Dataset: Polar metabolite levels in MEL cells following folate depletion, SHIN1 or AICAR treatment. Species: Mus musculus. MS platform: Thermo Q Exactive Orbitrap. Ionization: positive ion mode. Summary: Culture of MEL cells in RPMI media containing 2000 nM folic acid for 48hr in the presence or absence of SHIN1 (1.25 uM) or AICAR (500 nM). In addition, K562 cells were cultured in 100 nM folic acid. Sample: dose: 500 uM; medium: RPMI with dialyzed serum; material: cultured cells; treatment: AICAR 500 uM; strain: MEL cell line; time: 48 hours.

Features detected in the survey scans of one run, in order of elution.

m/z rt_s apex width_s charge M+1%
147.058 554 3.2e5 9 - -
103.050 554 3.2e5 11 - -
130.064 554 2.6e5 11 - -
394.136 555 4.3e5 9 - -
102.055 556 1.4e6 18 - -
151.048 556 8.2e5 14 - -
358.164 556 8.1e5 13 1 16
469.071 556 7.5e5 11 1 22
152.032 556 5.7e5 11 - -
235.634 556 4.9e5 16 - -
129.139 556 3.9e5 18 - -
330.140 556 2.8e5 8 - -
112.040 556 2.6e5 16 - -
542.069 558 2.1e6 13 1 23
686.099 558 1.6e6 16 1 30
73.790 558 1.3e6 11 - -
330.095 558 1.2e6 13 1 20
126.022 558 1.1e6 14 - -
131.047 558 1.1e6 16 - -
147.029 558 9.8e5 16 - -
73.789 558 8.9e5 11 - -
130.011 558 7.0e5 14 - -
428.037 558 6.6e5 11 1 16
171.149 558 4.2e5 45 - -
384.549 558 4.1e5 9 2 35
279.686 558 2.7e5 9 - -
73.902 558 2.5e5 11 - -
524.058 559 3.9e5 13 1 36
174.088 561 1.2e6 16 - -
220.082 561 4.6e5 16 - -
147.061 561 3.2e5 11 - -
147.084 563 9.8e5 14 - -
129.018 563 5.1e5 14 - -
132.077 563 4.8e5 16 - -
348.140 563 4.0e5 14 1 7
848.133 563 2.8e5 9 - -
199.022 563 2.8e5 9 - -
95.013 563 2.7e5 11 - -
141.018 565 1.2e6 14 - -
74.024 565 6.7e5 14 - -
194.066 565 5.8e5 14 - -
157.061 565 4.3e5 21 - -
199.072 565 2.9e5 21 - -
258.061 565 2.9e5 15 - -
361.058 566 3.1e5 10 - -
365.105 567 7.5e5 8 1 13
177.025 567 7.1e5 11 - -
134.058 567 6.5e5 11 - -
298.040 567 6.1e5 14 1 12
389.178 567 5.0e5 10 1 7
171.017 567 4.5e5 9 - -
360.150 567 3.8e5 14 1 5
155.011 567 3.5e5 18 - -
383.039 567 2.7e5 8 1 27
268.103 569 1.5e6 11 1 11
361.183 570 1.4e6 10 1 12
190.108 570 8.5e5 23 - -
174.040 570 8.2e5 16 - -
192.051 570 8.1e5 23 - -
420.108 570 6.5e5 11 1 17
255.059 570 6.5e5 9 1 12
323.145 570 5.0e5 10 1 4
304.114 570 4.8e5 7 - -
365.130 570 4.5e5 8 - -
215.067 570 4.2e5 14 - -
231.098 570 4.2e5 23 - -
329.062 570 3.8e5 13 - -
279.159 570 3.4e5 31 - -
142.014 570 3.1e5 11 - -
205.082 570 3.0e5 16 - -
207.062 570 3.0e5 14 - -
293.098 570 2.7e5 11 - -
210.061 570 2.7e5 16 - -
198.089 570 2.6e5 14 - -
118.050 570 2.5e5 14 - -
344.066 571 5.7e5 10 1 12
322.125 571 4.4e5 7 - -
279.119 571 3.0e5 7 - -
171.113 572 2.0e6 45 1 9
172.061 572 2.0e6 11 - -
239.139 572 1.6e6 20 - -
263.088 572 1.5e6 10 - -
188.019 572 1.3e6 11 - -
251.070 572 1.1e6 8 - -
180.087 572 1.1e6 16 - -
203.067 572 1.0e6 14 - -
144.066 572 7.5e5 11 - -
152.048 572 7.5e5 50 - -
306.082 572 7.4e5 11 1 13
134.045 572 7.0e5 11 - -
361.086 572 6.9e5 11 - -
321.093 572 6.3e5 14 1 14
334.125 572 5.9e5 10 1 14
231.983 572 5.9e5 11 - -
212.053 572 5.6e5 9 - -
292.042 572 5.5e5 11 1 12
294.082 572 4.0e5 15 - -
112.051 572 3.8e5 14 - -
226.180 572 3.6e5 23 - -
154.045 572 3.3e5 39 - -
247.093 572 3.1e5 18 - -
229.046 572 3.1e5 9 - -
185.092 572 3.0e5 20 - -
185.056 572 2.9e5 18 - -
163.072 572 2.9e5 20 - -
186.040 572 2.8e5 23 - -
285.071 572 2.7e5 9 - -
248.077 572 2.6e5 11 - -
338.342 573 1.3e6 18 1 22
339.104 573 1.2e6 13 - -
305.098 573 3.2e5 15 1 7
120.066 574 2.0e6 18 - -
191.067 574 1.3e6 14 - -
86.060 574 1.0e6 14 - -
87.044 574 6.9e5 11 - -
228.196 574 5.7e5 23 - -
336.087 574 5.3e5 6 - -
113.071 574 5.2e5 20 - -
365.114 574 4.1e5 9 1 26
159.998 574 4.1e5 11 - -
276.196 575 5.7e5 20 1 23
361.172 575 4.9e5 13 1 15
348.090 575 3.8e5 9 - -
366.097 575 2.8e5 10 - -
219.098 577 1.9e6 14 - -
276.119 577 1.9e6 9 1 8
326.108 577 1.2e6 10 1 15
267.098 577 8.0e5 11 - -
203.114 577 5.8e5 11 - -
201.051 577 4.7e5 9 - -
238.092 577 4.6e5 16 - -
290.087 577 4.5e5 11 1 7
245.077 577 4.0e5 14 - -
374.131 577 3.8e5 8 1 23
267.083 577 3.8e5 6 - -
169.097 577 3.7e5 18 - -
217.082 577 3.7e5 18 - -
173.056 577 3.3e5 14 - -
120.045 577 3.1e5 9 - -
152.072 577 2.7e5 11 - -
175.035 577 2.6e5 9 - -
320.098 577 2.5e5 15 - -
352.055 578 3.6e5 8 1 8
290.098 578 3.1e5 12 - -
88.039 579 7.4e5 25 - -
177.087 579 6.9e5 32 - -
228.090 579 6.7e5 23 - -
273.108 579 5.4e5 9 1 17
333.177 579 4.7e5 9 1 18
150.076 579 3.9e5 11 - -
252.073 579 3.9e5 9 - -
338.119 579 2.8e5 9 - -
167.082 579 2.8e5 11 - -
162.022 579 2.5e5 9 - -
252.108 580 1.7e6 10 1 12
504.126 580 4.7e5 10 1 13
110.057 581 1.4e6 14 - -
346.047 581 1.3e6 10 1 14
319.223 581 1.1e6 16 1 22
179.049 581 9.4e5 14 - -
519.180 581 4.9e5 8 1 19
309.129 581 4.7e5 10 - -
427.151 581 3.5e5 6 - -
545.130 581 2.7e5 11 - -
391.194 581 2.6e5 10 - -
194.118 581 2.5e5 41 - -
391.183 581 2.5e5 8 1 42
523.148 582 5.5e5 9 1 15
392.124 582 5.0e5 15 1 24
198.053 583 1.6e6 11 - -
250.093 583 1.6e6 9 1 10
238.045 583 1.5e6 11 - -
340.028 583 1.0e6 12 1 15
431.119 583 5.4e5 7 1 19
320.037 583 4.6e5 10 - -
315.154 583 3.1e5 9 - -
491.158 584 1.6e6 9 1 14
513.140 586 1.3e6 8 1 12
184.143 586 1.0e6 7 - -
170.042 586 9.0e5 9 - -
425.045 587 1.8e6 14 - -
421.111 587 1.1e6 8 - -
148.066 588 2.2e6 11 - -
582.210 588 1.3e6 11 - -
353.109 588 1.3e6 11 1 17
148.012 588 7.4e5 11 - -
184.042 588 6.7e5 9 - -
306.130 588 6.4e5 12 - -
131.034 588 5.9e5 14 - -
85.028 588 3.8e5 11 - -
333.061 588 3.2e5 7 - -
367.102 588 2.7e5 14 - -
184.060 590 2.0e6 11 - -
149.058 590 1.6e6 14 - -
136.064 590 1.0e6 11 - -
317.083 590 5.5e5 8 - -
367.108 590 5.0e5 11 - -
427.120 590 4.7e5 16 - -
390.125 590 3.3e5 11 - -
308.579 590 2.7e5 7 - -
367.170 591 5.3e5 14 - -
98.984 592 1.7e6 18 - -
86.096 592 1.2e6 23 - -
222.030 592 1.1e6 20 - -
366.025 592 4.8e5 14 - -
505.084 592 3.6e5 7 - -
320.061 592 2.6e5 7 - -
365.028 592 2.5e5 5 - -
405.096 594 2.8e5 9 - -
104.107 595 1.9e6 36 - -
184.090 595 1.7e6 18 - -
184.045 595 1.1e6 14 - -
353.096 595 2.8e5 11 - -
469.656 595 2.7e5 7 - -
367.120 596 5.5e5 14 - -
480.654 596 2.7e5 11 - -
395.161 597 1.9e6 20 - -
345.106 597 6.9e5 10 1 18
304.060 597 5.6e5 7 - -
296.590 597 2.8e5 5 - -
184.347 597 2.7e5 9 - -
265.080 597 2.7e5 9 - -
367.177 597 2.6e5 11 - -
139.055 599 1.9e6 11 - -
74.024 599 1.6e6 11 - -
297.588 599 3.8e5 9 - -
263.087 600 8.1e5 11 1 5
336.140 600 6.6e5 10 1 6
340.028 601 1.2e6 10 - -
263.050 601 1.0e6 23 - -
184.050 601 6.6e5 7 - -
324.093 601 6.3e5 10 1 29
184.099 601 5.3e5 9 - -
229.082 601 5.2e5 9 - -
398.082 601 5.1e5 9 - -
476.161 601 5.0e5 8 - -
435.101 601 4.5e5 10 - -
330.073 601 3.5e5 6 - -
371.119 601 3.2e5 7 - -
306.082 601 3.1e5 13 1 34
396.164 601 2.6e5 22 - -
270.045 604 1.0e6 20 - -
544.119 604 7.6e5 7 1 10
188.053 604 7.6e5 9 - -
166.063 604 7.2e5 9 - -
158.165 604 5.2e5 46 - -
192.068 604 3.5e5 18 - -
219.098 604 3.3e5 9 - -
274.069 604 3.0e5 8 - -
175.072 606 7.7e5 11 - -
450.118 606 4.4e5 14 1 17
582.103 606 3.6e5 16 - -
284.053 606 2.8e5 14 - -
110.035 608 2.2e6 7 - -
166.064 608 7.6e5 11 - -
277.151 608 7.6e5 13 1 14
175.024 608 4.5e5 64 - -
164.128 608 4.2e5 32 - -
184.053 608 3.1e5 9 - -
365.067 608 2.9e5 13 1 32
450.019 608 2.7e5 31 - -
166.014 608 2.5e5 11 - -
417.048 611 2.3e6 11 1 12
127.061 611 2.0e6 14 - -
322.043 611 1.7e6 9 1 10
766.099 611 1.3e6 11 1 21
340.054 611 1.0e6 10 1 13
184.085 611 9.5e5 16 - -
166.078 611 9.1e5 16 - -
699.115 611 8.3e5 14 - -
128.046 611 6.7e5 11 - -
167.068 611 5.0e5 18 - -
75.235 611 2.6e5 9 - -
84.766 611 2.6e5 9 - -
504.134 612 1.4e6 11 1 19
310.113 612 3.9e5 15 - -
443.044 612 3.6e5 11 1 8
378.072 612 3.0e5 8 - -
377.026 612 2.8e5 15 - -
245.061 613 8.5e5 14 - -
946.151 613 7.6e5 11 - -
256.095 613 4.5e5 22 - -
512.120 613 3.6e5 10 - -
760.585 613 3.5e5 46 1 46
550.159 613 3.4e5 14 - -
249.064 613 3.0e5 14 - -
681.186 613 2.7e5 9 - -
155.011 613 2.6e5 16 - -
259.093 614 1.3e6 11 1 19
166.064 615 7.5e5 16 - -
144.066 615 4.9e5 18 - -
323.108 615 2.6e5 18 - -
166.128 615 2.5e5 16 - -
138.055 617 1.7e6 14 - -
508.188 617 1.3e6 13 1 21
343.123 617 9.4e5 17 - -
630.072 617 8.0e5 16 - -
625.116 617 6.8e5 11 - -
422.036 617 6.8e5 11 - -
405.010 617 6.5e5 11 1 7
112.051 617 6.4e5 16 - -
261.570 617 4.0e5 13 2 36
168.066 617 3.8e5 16 - -
258.663 617 3.0e5 11 2 31
360.150 619 7.4e5 29 - -
274.092 620 7.7e5 11 1 5
292.103 620 5.7e5 11 1 23
163.060 620 2.9e5 21 - -
184.055 620 2.8e5 9 - -
381.080 620 2.7e5 13 - -
205.046 620 2.7e5 11 - -
260.053 621 1.3e6 10 1 7
325.113 621 5.3e5 22 1 16
132.066 622 1.6e6 25 - -
233.066 622 3.8e5 12 - -
215.066 622 3.5e5 16 - -
236.077 622 3.1e5 12 - -
231.061 622 3.0e5 14 - -
280.092 623 2.6e5 7 - -
365.105 624 2.2e6 13 1 13
201.051 624 3.8e5 16 - -
191.067 627 1.9e6 16 1 6
276.119 627 9.0e5 20 1 10
177.051 627 6.7e5 14 - -
216.051 627 3.6e5 14 - -
442.186 627 2.7e5 12 1 10
356.130 627 2.5e5 16 1 6
263.013 628 4.4e5 8 - -
330.073 628 3.4e5 17 - -
271.027 628 2.7e5 12 - -
257.234 629 2.2e6 36 1 14
156.077 629 1.3e6 30 1 7
213.048 629 6.7e5 12 - -
235.093 629 6.0e5 25 - -
155.045 629 5.4e5 16 - -
187.071 629 4.7e5 16 - -
165.088 629 4.6e5 25 - -
292.114 629 4.2e5 12 1 6
347.167 629 3.1e5 8 - -
251.041 629 2.9e5 8 - -
349.055 631 2.2e6 12 1 13
234.077 631 7.8e5 23 - -
868.139 631 7.6e5 14 1 30
455.127 631 4.9e5 12 1 17
127.050 631 3.7e5 78 - -
411.067 631 3.2e5 13 1 20
371.036 631 3.1e5 12 - -
232.141 631 2.8e5 14 - -
137.046 634 7.4e5 14 - -
492.009 634 5.9e5 15 1 15
158.174 634 4.1e5 48 - -
245.077 636 1.1e6 18 - -
142.027 636 9.0e5 16 - -
265.103 636 5.8e5 40 - -
221.077 638 1.0e6 14 - -
113.071 638 8.8e5 14 - -
133.061 638 6.2e5 48 - -
309.129 638 5.2e5 8 - -
129.066 638 4.6e5 37 - -
280.092 638 3.8e5 9 - -
185.092 638 3.6e5 34 - -
310.113 638 3.4e5 5 - -
384.115 638 3.2e5 8 - -
219.098 638 2.7e5 14 - -
296.098 640 1.7e6 9 1 9
309.095 640 1.2e6 30 1 13
398.043 640 6.1e5 8 1 11
310.087 640 5.1e5 27 - -
222.983 640 3.8e5 21 - -
204.051 640 3.0e5 30 - -
169.134 640 2.8e5 48 - -
186.040 640 2.7e5 105 - -
349.074 642 4.2e5 11 - -
302.087 642 3.3e5 26 1 7
149.056 643 1.7e6 30 1 5
248.088 643 7.0e5 14 - -
150.998 643 4.4e5 21 - -
257.077 643 4.0e5 13 1 18
329.062 643 3.9e5 15 - -
143.045 643 3.6e5 25 - -
268.103 643 3.5e5 22 - -
128.034 643 3.5e5 27 - -
292.103 643 3.4e5 24 - -
174.040 643 3.0e5 46 - -
319.125 643 2.9e5 8 - -
240.142 643 2.9e5 144 - -
266.087 643 2.7e5 23 - -
192.050 643 2.5e5 57 - -
344.119 644 6.0e5 10 1 13
243.027 645 6.8e5 21 - -
231.061 645 6.2e5 14 - -
283.019 645 3.9e5 13 - -
236.077 645 3.0e5 21 - -
173.056 645 2.7e5 59 - -
335.074 647 1.7e6 10 1 12
196.045 647 1.6e6 30 - -
187.035 647 1.4e6 21 - -
201.001 647 1.4e6 18 - -
294.082 647 6.7e5 23 1 10
321.093 647 4.1e5 42 1 17
